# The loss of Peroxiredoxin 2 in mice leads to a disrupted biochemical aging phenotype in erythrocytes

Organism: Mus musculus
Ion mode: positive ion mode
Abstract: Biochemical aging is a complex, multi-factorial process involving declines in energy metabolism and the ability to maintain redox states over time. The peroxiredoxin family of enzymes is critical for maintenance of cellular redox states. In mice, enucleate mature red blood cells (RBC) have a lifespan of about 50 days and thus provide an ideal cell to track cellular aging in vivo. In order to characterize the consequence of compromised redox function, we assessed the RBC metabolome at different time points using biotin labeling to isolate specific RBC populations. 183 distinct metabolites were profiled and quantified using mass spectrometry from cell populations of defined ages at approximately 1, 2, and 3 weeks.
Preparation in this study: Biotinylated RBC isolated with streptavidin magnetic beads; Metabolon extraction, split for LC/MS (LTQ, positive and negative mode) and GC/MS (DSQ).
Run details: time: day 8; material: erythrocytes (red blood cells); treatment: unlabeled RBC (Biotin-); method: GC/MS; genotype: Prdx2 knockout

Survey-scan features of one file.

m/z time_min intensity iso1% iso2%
399.1 14.49 7.6e4 - -
93.1 14.49 7.1e4 - -
69.1 14.49 7.7e4 - -
220.8 14.50 1.1e5 - -
130.7 14.50 7.3e4 - -
192.4 14.50 7.3e4 - -
177.0 14.51 9.2e4 - -
194.0 14.51 9.1e4 - -
279.7 14.51 8.1e4 - -
149.1 14.52 9.4e4 - -
204.0 14.52 7.1e4 - -
206.1 14.53 3.3e5 - -
415.1 14.53 9.3e4 - -
340.1 14.53 1.0e5 - -
197.2 14.53 7.7e4 - -
248.9 14.54 8.7e4 - -
220.2 14.54 7.7e4 - -
119.1 14.54 1.1e5 - -
190.2 14.54 7.6e4 - -
72.4 14.55 2.5e5 - -
96.1 14.56 2.2e5 - -
72.0 14.56 1.3e5 - -
430.2 14.56 8.6e4 - -
210.1 14.56 8.0e4 - -
163.1 14.56 7.3e4 - -
202.9 14.56 7.5e4 - -
417.2 14.57 8.3e4 - -
401.0 14.57 7.8e4 - -
195.0 14.57 8.7e4 - -
283.2 14.58 2.3e5 - -
327.0 14.58 1.8e5 - -
90.9 14.59 7.8e4 - -
265.3 14.60 9.2e4 - -
339.0 14.60 8.3e4 - -
131.2 14.60 7.9e4 - -
149.2 14.61 9.1e4 - -
269.2 14.61 8.1e4 - -
204.4 14.61 1.4e5 - -
146.6 14.63 2.1e5 - -
204.8 14.63 1.2e5 - -
118.5 14.63 9.5e4 - -
415.1 14.64 1.0e5 35 -
206.0 14.65 2.1e5 - -
204.3 14.65 1.4e5 - -
265.6 14.65 7.9e4 - -
119.1 14.66 2.9e5 17 -
72.1 14.66 2.4e5 - -
177.2 14.66 1.5e5 - -
134.1 14.66 1.1e5 - -
253.1 14.66 9.3e4 - -
220.4 14.66 8.1e4 - -
299.1 14.66 8.9e4 - -
194.2 14.67 7.5e4 - -
192.7 14.68 1.2e5 - -
265.0 14.69 1.4e5 - -
266.1 14.70 8.5e4 - -
338.8 14.70 7.9e4 - -
343.2 14.71 2.7e5 38 -
222.3 14.71 1.4e5 - -
236.3 14.71 9.4e4 - -
298.6 14.71 8.7e4 - -
295.2 14.71 7.2e4 - -
257.7 14.71 7.1e4 - -
167.2 14.71 3.8e5 - -
192.2 14.71 3.5e5 - -
234.3 14.71 3.2e5 - -
449.5 14.71 3.2e5 29 8
99.1 14.71 2.9e5 - -
372.4 14.71 2.8e5 - -
86.1 14.71 2.6e5 - -
98.1 14.71 2.5e5 - -
84.2 14.71 2.4e5 - -
267.1 14.71 2.3e5 - -
180.2 14.71 2.1e5 - -
465.3 14.71 1.6e5 - -
356.3 14.71 1.5e5 - -
343.7 14.71 1.3e5 - -
60.1 14.71 1.2e5 - -
87.1 14.71 1.1e5 - -
461.7 14.71 8.4e4 46 -
223.3 14.71 7.9e4 - -
317.4 14.71 7.6e4 - -
88.1 14.71 7.5e4 - -
138.2 14.72 3.1e5 - -
302.4 14.72 2.4e5 - -
170.9 14.72 2.0e5 - -
114.2 14.72 1.7e5 - -
232.5 14.72 1.5e5 - -
100.1 14.72 1.1e5 - -
223.0 14.72 1.0e5 - -
296.4 14.72 8.7e4 - -
237.4 14.72 8.5e4 - -
350.4 14.72 7.8e4 - -
269.6 14.72 7.7e4 - -
62.0 14.72 7.0e4 - -
190.3 14.72 3.2e5 - -
178.2 14.72 3.1e5 - -
194.2 14.72 2.2e5 - -
253.4 14.72 2.0e5 - -
254.2 14.72 1.8e5 - -
312.3 14.72 1.5e5 - -
351.5 14.72 1.5e5 - -
339.2 14.72 1.4e5 - -
357.2 14.72 1.3e5 - -
225.2 14.72 1.3e5 - -
303.4 14.72 1.3e5 - -
102.1 14.72 1.3e5 - -
315.2 14.72 1.1e5 - -
226.2 14.72 1.1e5 - -
286.3 14.72 9.8e4 - -
316.6 14.72 9.4e4 - -
230.8 14.72 9.3e4 - -
349.2 14.72 8.8e4 - -
442.7 14.72 7.8e4 - -
402.1 14.72 7.1e4 42 -
141.3 14.73 3.9e5 - -
78.1 14.73 3.9e5 - -
241.2 14.73 3.8e5 - -
202.3 14.73 3.7e5 - -
90.2 14.73 3.7e5 - -
186.2 14.73 3.5e5 - -
228.3 14.73 3.5e5 - -
103.1 14.73 3.5e5 - -
53.1 14.73 3.4e5 - -
176.2 14.73 3.4e5 - -
188.3 14.73 3.4e5 - -
342.1 14.73 3.3e5 - -
182.2 14.73 3.3e5 - -
457.5 14.73 3.3e5 - -
198.3 14.73 3.2e5 - -
196.2 14.73 3.2e5 - -
156.2 14.73 3.1e5 - -
89.0 14.73 3.0e5 - -
311.3 14.73 3.0e5 - -
365.9 14.73 2.9e5 - -
211.2 14.73 2.9e5 - -
54.1 14.73 2.8e5 - -
231.3 14.73 2.6e5 - -
170.2 14.73 2.6e5 - -
154.2 14.73 2.5e5 - -
61.1 14.73 2.5e5 - -
183.2 14.73 2.5e5 - -
313.3 14.73 2.5e5 - -
212.1 14.73 2.4e5 - -
283.4 14.73 2.4e5 - -
299.2 14.73 2.3e5 - -
168.2 14.73 2.2e5 - -
300.3 14.73 2.2e5 - -
351.0 14.73 2.1e5 - -
314.3 14.73 2.0e5 - -
456.6 14.73 1.8e5 - -
140.2 14.73 1.8e5 - -
230.3 14.73 1.8e5 - -
184.2 14.73 1.7e5 - -
242.2 14.73 1.7e5 - -
235.3 14.73 1.7e5 - -
243.3 14.73 1.7e5 - -
232.1 14.73 1.7e5 - -
287.4 14.73 1.7e5 - -
210.2 14.73 1.5e5 - -
272.3 14.73 1.5e5 - -
324.1 14.73 1.5e5 - -
244.2 14.73 1.4e5 - -
250.3 14.73 1.4e5 - -
240.3 14.73 1.4e5 - -
269.1 14.73 1.3e5 - -
271.2 14.73 1.3e5 - -
239.3 14.73 1.2e5 - -
323.5 14.73 1.2e5 - -
289.3 14.73 1.2e5 - -
252.8 14.73 1.1e5 - -
288.4 14.73 1.1e5 - -
297.3 14.73 1.1e5 - -
430.2 14.73 1.1e5 - -
441.8 14.73 1.1e5 - -
284.3 14.73 1.1e5 - -
363.0 14.73 1.0e5 - -
454.9 14.73 9.8e4 - -
285.3 14.73 9.3e4 - -
431.1 14.73 8.7e4 - -
416.2 14.73 8.7e4 - -
266.4 14.73 8.6e4 - -
455.8 14.73 8.1e4 - -
238.8 14.73 7.8e4 - -
309.1 14.73 7.6e4 - -
320.5 14.73 7.2e4 - -
310.2 14.73 7.1e4 - -
283.1 14.73 2.7e5 - -
65.1 14.73 2.4e5 - -
352.3 14.73 2.2e5 - -
429.2 14.73 2.2e5 - -
66.0 14.73 1.8e5 - -
363.8 14.73 1.1e5 - -
251.1 14.73 1.1e5 - -
345.2 14.73 9.8e4 - -
415.3 14.73 9.7e4 - -
268.1 14.73 7.9e4 - -
280.3 14.74 1.1e5 - -
326.1 14.75 1.3e5 - -
329.6 14.75 1.1e5 - -
